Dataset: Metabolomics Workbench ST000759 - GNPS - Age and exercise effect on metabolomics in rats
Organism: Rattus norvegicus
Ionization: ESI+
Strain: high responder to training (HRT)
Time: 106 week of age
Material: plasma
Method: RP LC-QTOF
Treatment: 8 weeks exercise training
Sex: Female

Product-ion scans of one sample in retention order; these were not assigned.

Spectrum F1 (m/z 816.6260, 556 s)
184.072 <272>
185.076 <35>
337.242 <71>
696.586 <221>
756.606 <999>
757.610 <27>
816.618 <136>

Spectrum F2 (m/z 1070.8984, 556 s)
413.266 <770>
663.449 <20>
679.614 <19>
680.620 <876>
1010.620 <19>
1070.893 <999>

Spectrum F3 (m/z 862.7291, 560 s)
543.440 <58>
549.486 <67>
551.502 <124>
563.466 <63>
565.480 <75>
575.502 <84>
589.482 <340>
827.712 <51>
845.719 <366>
862.738 <999>

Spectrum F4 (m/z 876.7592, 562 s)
563.502 <131>
575.505 <70>
577.491 <169>
579.498 <70>
591.498 <29>
603.499 <144>
617.512 <91>
859.724 <66>
859.758 <38>
876.761 <999>

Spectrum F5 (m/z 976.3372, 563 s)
88.114 <290>
833.577 <299>
891.433 <93>
891.556 <93>
894.761 <93>
911.508 <180>
916.480 <71>
916.647 <329>
941.532 <95>
976.335 <999>

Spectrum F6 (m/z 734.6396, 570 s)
184.073 <78>
287.233 <22>
305.245 <181>
341.317 <27>
395.368 <204>
397.384 <76>
413.375 <269>
609.265 <28>
717.614 <258>
734.641 <999>

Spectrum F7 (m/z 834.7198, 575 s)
88.112 <61>
184.072 <262>
549.489 <78>
575.500 <585>
577.516 <234>
603.537 <70>
651.521 <25>
775.519 <30>
817.693 <37>
834.713 <999>

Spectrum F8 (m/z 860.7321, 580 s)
88.113 <27>
313.272 <15>
549.485 <373>
573.487 <18>
575.501 <144>
577.516 <90>
601.516 <23>
603.530 <41>
843.702 <112>
860.728 <999>

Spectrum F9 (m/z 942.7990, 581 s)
311.238 <55>
337.274 <75>
595.471 <57>
597.487 <999>
599.500 <37>
621.487 <192>
623.502 <373>
645.486 <275>
647.502 <307>
925.725 <366>

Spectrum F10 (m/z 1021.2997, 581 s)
59.064 <35>
693.477 <45>
871.684 <23>
936.712 <52>
961.557 <24>
1021.303 <999>

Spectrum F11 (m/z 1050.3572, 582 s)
88.113 <155>
102.129 <60>
621.468 <75>
965.680 <46>
970.523 <47>
985.544 <47>
990.624 <47>
990.675 <157>
997.668 <63>
1050.348 <999>

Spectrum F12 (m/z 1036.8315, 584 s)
88.113 <51>
184.073 <25>
872.668 <10>
923.701 <25>
951.699 <10>
951.735 <22>
976.651 <10>
1001.828 <18>
1018.882 <15>
1036.829 <999>

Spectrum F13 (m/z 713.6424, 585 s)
165.090 <29>
177.089 <41>
373.311 <22>
429.372 <324>
439.376 <23>
467.417 <41>
496.449 <72>
678.640 <94>
678.664 <18>
713.642 <999>

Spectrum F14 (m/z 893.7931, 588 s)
547.471 <748>
548.474 <999>
573.486 <247>
574.489 <438>
595.471 <132>
596.474 <259>
620.475 <119>
622.489 <125>
648.505 <361>
876.714 <461>

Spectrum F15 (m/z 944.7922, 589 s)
313.255 <111>
597.487 <974>
598.490 <158>
599.501 <733>
623.501 <201>
624.503 <139>
625.513 <266>
647.503 <831>
649.518 <729>
927.741 <999>

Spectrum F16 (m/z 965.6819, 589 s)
88.113 <261>
89.116 <27>
102.129 <18>
603.538 <36>
604.538 <47>
899.708 <23>
923.726 <23>
962.591 <15>
962.745 <19>
965.693 <999>

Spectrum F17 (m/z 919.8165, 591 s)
311.244 <117>
573.486 <764>
574.489 <999>
599.501 <106>
600.506 <203>
621.486 <147>
622.490 <300>
647.502 <171>
648.505 <389>
902.728 <498>

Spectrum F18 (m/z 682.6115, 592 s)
161.130 <63>
175.149 <50>
279.237 <54>
367.333 <288>
369.352 <999>
385.345 <161>
553.337 <60>
609.403 <50>
665.455 <145>
682.608 <786>

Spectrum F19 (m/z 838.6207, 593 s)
521.455 <90>
547.473 <102>
551.507 <36>
573.507 <35>
577.492 <52>
761.506 <189>
773.531 <186>
779.627 <56>
791.544 <112>
838.630 <999>

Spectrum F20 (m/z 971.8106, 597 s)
623.503 <309>
624.505 <649>
625.515 <480>
626.521 <713>
649.519 <404>
650.521 <753>
651.533 <538>
652.537 <999>
674.519 <356>
954.762 <999>

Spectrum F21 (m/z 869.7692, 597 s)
285.222 <107>
523.470 <438>
524.474 <908>
549.486 <584>
550.490 <999>
595.470 <185>
596.473 <436>
598.490 <181>
624.506 <294>
852.713 <498>

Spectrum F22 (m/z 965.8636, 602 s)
88.113 <999>
89.117 <93>
948.769 <93>

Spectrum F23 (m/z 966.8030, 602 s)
88.113 <999>
102.128 <27>

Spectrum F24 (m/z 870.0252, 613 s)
88.112 <144>
184.073 <585>
313.279 <262>
538.467 <343>
550.484 <347>
574.492 <708>
590.526 <269>
599.498 <814>
782.548 <999>
834.740 <213>

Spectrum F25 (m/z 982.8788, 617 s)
88.113 <12>
100.113 <9>
102.128 <222>
965.740 <12>
982.873 <999>

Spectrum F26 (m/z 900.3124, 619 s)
576.505 <157>
577.518 <436>
578.521 <999>
579.525 <150>
599.501 <101>
600.506 <201>
601.516 <239>
625.516 <160>
626.521 <410>
882.759 <282>

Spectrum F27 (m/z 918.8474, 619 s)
88.114 <532>
612.886 <11>
613.891 <159>
614.894 <29>
901.777 <11>
915.901 <16>
918.844 <999>

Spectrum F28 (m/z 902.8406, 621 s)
579.525 <51>
580.529 <43>
601.517 <274>
602.523 <727>
603.526 <999>
604.537 <384>
605.540 <413>
629.539 <46>
867.772 <38>
885.781 <256>

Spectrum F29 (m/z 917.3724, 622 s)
611.878 <103>
612.885 <999>
613.892 <667>
614.893 <56>

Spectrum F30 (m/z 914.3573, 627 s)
591.535 <21>
592.533 <39>
608.860 <87>
609.866 <873>
610.873 <999>
611.879 <737>
612.887 <406>
613.891 <165>
614.896 <21>
